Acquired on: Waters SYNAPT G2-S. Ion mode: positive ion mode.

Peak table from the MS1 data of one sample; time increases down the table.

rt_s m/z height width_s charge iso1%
244 318.8542 3.2e2 126 - -
244 125.9724 3.1e2 36 - -
249 503.3016 1.1e3 16 - -
249 179.9168 9.2e2 69 - -
249 270.9085 8.9e2 113 - -
249 251.8995 5.9e2 40 - -
249 196.8858 5.7e2 157 - -
249 606.3636 4.9e2 32 - -
249 122.9662 4.0e2 28 - -
249 210.9277 3.6e2 45 - -
249 375.8511 3.4e2 32 - -
249 217.8811 3.1e2 20 - -
249 253.1432 2.1e2 28 - -
253 184.8849 1.7e3 198 - -
253 255.8790 4.4e2 35 - -
253 282.2193 4.2e2 65 - -
253 119.0877 3.5e2 56 - -
253 212.8809 3.2e2 84 - -
253 141.0713 2.4e2 53 - -
253 429.2406 1.9e2 45 - -
253 223.9619 1.8e2 28 - -
257 755.1104 1.7e3 12 2 108
257 237.9400 6.1e2 36 - -
257 124.0837 5.4e2 36 - -
257 217.8595 5.0e2 89 - -
257 279.8609 4.6e2 25 - -
257 331.8847 4.5e2 45 - -
257 230.8890 4.4e2 153 - -
257 437.2294 4.1e2 20 - -
257 189.9432 4.0e2 33 - -
257 140.9878 3.2e2 28 - -
257 138.9734 1.7e2 23 - -
261 209.9402 1.0e3 182 - -
261 227.8835 9.9e2 177 - -
261 213.9224 9.6e2 221 - -
261 755.1200 7.4e2 20 - -
261 650.3926 6.8e2 20 - -
261 287.9178 5.6e2 117 - -
261 128.9705 3.0e2 124 - -
261 139.9634 2.3e2 45 - -
261 138.9820 2.1e2 28 - -
264 391.1912 1.8e3 23 - -
264 101.9643 5.5e2 173 - -
264 174.9383 4.4e2 60 - -
264 391.4932 3.8e2 20 - -
264 411.7555 2.8e2 96 - -
264 288.9160 2.7e2 68 - -
269 215.8907 6.2e2 73 - -
269 237.1098 5.1e2 25 - -
269 165.9215 4.3e2 36 - -
269 436.2259 4.2e2 32 - -
269 291.8648 3.7e2 20 - -
269 234.8626 3.2e2 16 - -
269 402.8077 3.0e2 21 - -
272 257.1347 1.8e3 16 - -
272 116.9615 3.1e2 76 - -
272 245.8793 2.8e2 32 - -
272 313.8784 2.3e2 36 - -
277 191.9325 8.0e2 49 - -
277 114.9655 6.5e2 40 - -
277 259.1140 6.3e2 20 - -
277 385.8387 4.1e2 193 - -
277 217.8868 3.5e2 76 - -
277 367.8266 3.4e2 181 - -
277 101.9575 3.4e2 28 - -
277 221.1143 2.9e2 56 - -
277 220.1087 2.7e2 40 - -
277 407.8220 2.6e2 28 - -
277 348.8859 2.0e2 64 - -
277 337.8611 1.6e2 28 - -
281 301.0747 7.7e2 144 - -
281 179.9903 6.0e2 63 - -
281 177.9014 5.6e2 53 - -
281 263.9031 5.5e2 36 - -
281 273.8888 3.4e2 89 - -
281 178.9090 3.3e2 56 - -
281 125.9715 2.8e2 40 - -
281 116.9503 2.3e2 36 - -
285 254.1430 1.7e3 20 - -
285 570.3147 1.4e3 23 - -
285 149.9067 9.5e2 169 - -
285 179.9179 8.7e2 25 - -
285 481.2551 7.7e2 15 - -
285 110.9607 3.3e2 109 - -
285 282.2254 2.4e2 36 - -
285 154.9660 2.1e2 28 - -
289 135.9922 8.4e2 234 - -
289 116.9744 6.5e2 126 - -
289 220.1116 5.6e2 96 - -
289 250.9534 5.1e2 84 - -
289 221.1628 3.6e2 48 - -
289 190.9535 3.5e2 48 - -
289 210.9396 3.4e2 141 - -
289 100.9324 3.1e2 84 - -
289 178.1247 2.9e2 84 - -
289 162.9377 2.5e2 23 - -
289 119.0905 1.8e2 25 - -
289 293.8642 1.8e2 40 - -
292 156.8899 1.4e3 293 - -
292 196.9122 1.2e3 222 - -
